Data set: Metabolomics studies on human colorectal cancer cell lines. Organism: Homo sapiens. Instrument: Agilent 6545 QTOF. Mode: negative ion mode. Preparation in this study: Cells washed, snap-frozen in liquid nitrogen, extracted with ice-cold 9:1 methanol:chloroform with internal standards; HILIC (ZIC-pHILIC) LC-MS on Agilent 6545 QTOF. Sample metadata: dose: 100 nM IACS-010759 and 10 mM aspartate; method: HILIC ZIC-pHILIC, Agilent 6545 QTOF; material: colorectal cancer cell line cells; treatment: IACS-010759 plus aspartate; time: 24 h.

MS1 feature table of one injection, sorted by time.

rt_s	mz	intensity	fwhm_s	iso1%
1160	310.901	6.5e3	36	-
1160	234.004	4.6e3	47	19
1160	310.876	3.6e3	38	-
1160	350.869	2.3e3	26	-
1161	86.012	3.7e3	56	-
1162	244.906	3.6e3	57	-
1162	214.914	3.0e3	36	-
1162	155.962	5.3e3	45	-
1162	402.009	2.1e3	22	-
1163	155.947	1.1e4	44	-
1163	146.041	2.3e3	41	-
1164	170.997	2.8e3	20	-
1164	423.068	2.1e3	14	-
1165	137.986	2.4e3	39	-
1165	422.091	2.3e3	16	-
1166	146.025	3.9e3	57	-
1166	233.019	2.8e3	27	-
1166	371.560	2.8e3	10	-
1166	189.031	2.6e3	32	-
1166	353.078	2.2e3	51	-
1166	306.097	2.7e3	14	-
1167	131.007	2.1e3	85	-
1168	190.014	4.9e3	47	-
1168	190.031	2.9e3	61	-
1168	394.997	2.9e3	15	-
1168	234.022	2.7e3	54	-
1168	132.030	2.3e3	14	-
1168	242.980	2.0e3	27	-
1169	238.978	4.1e3	98	-
1169	422.068	3.8e3	27	-
1169	330.979	3.8e3	199	-
1169	298.988	3.8e3	30	-
1170	371.538	4.5e3	20	-
1170	237.143	4.3e3	82	-
1170	744.081	4.2e3	19	-
1170	242.070	2.2e3	14	-
1171	239.157	2.6e3	37	-
1172	61.999	8.4e3	38	-
1172	239.140	5.3e3	41	-
1172	316.999	3.0e3	28	-
1172	139.015	2.1e3	26	-
1172	205.052	7.9e3	33	-
1172	205.069	4.2e3	30	-
1172	129.019	3.2e3	26	-
1172	118.051	3.2e3	31	-
1172	416.087	2.8e3	61	-
1172	223.170	2.4e3	53	-
1173	242.051	4.3e3	34	-
1173	361.006	3.9e3	24	-
1173	215.050	2.8e3	32	-
1174	221.029	9.1e3	28	-
1174	71.015	8.8e3	27	-
1174	241.029	7.6e3	22	-
1174	307.001	2.1e3	20	-
1174	201.055	8.5e3	22	-
1175	361.029	2.6e3	23	-
1176	215.032	5.4e3	28	-
1176	241.051	4.2e3	24	-
1176	182.064	2.9e3	24	-
1176	147.030	2.8e3	28	-
1176	267.159	2.5e3	37	-
1176	177.056	3.0e3	26	-
1176	293.175	2.8e3	78	-
1176	334.125	2.2e3	24	-
1177	239.041	8.3e3	31	-
1177	71.024	4.7e3	22	-
1177	126.028	2.5e3	22	-
1177	338.065	2.0e3	21	-
1178	282.033	5.0e3	14	-
1178	282.053	2.5e3	24	-
1178	240.024	2.4e3	20	-
1178	283.048	8.9e3	20	16
1178	117.033	7.3e3	26	-
1178	222.014	2.7e3	29	-
1179	223.045	9.2e3	23	-
1179	177.040	5.5e3	26	-
1179	88.013	2.9e3	15	-
1179	204.056	2.1e3	34	-
1179	394.997	2.1e3	7	-
1180	143.035	3.2e3	24	-
1180	331.001	2.2e3	70	-
1181	366.108	2.7e3	14	-
1181	299.010	2.3e3	16	-
1181	169.098	2.2e3	38	-
1181	367.105	9.3e3	16	-
1181	85.030	7.8e3	24	-
1181	159.030	6.9e3	26	13
1181	113.025	6.0e3	25	-
1181	611.143	4.7e3	20	31
1181	97.042	4.1e3	22	-
1181	159.045	3.7e3	25	-
1181	113.037	2.9e3	24	-
1181	155.081	2.5e3	17	-
1181	93.046	2.2e3	26	-
1181	263.037	2.1e3	28	-
1182	101.025	8.7e3	26	-
1182	162.049	8.2e3	24	-
1182	223.064	5.1e3	23	-
1182	101.037	4.6e3	24	-
1182	85.041	4.5e3	23	-
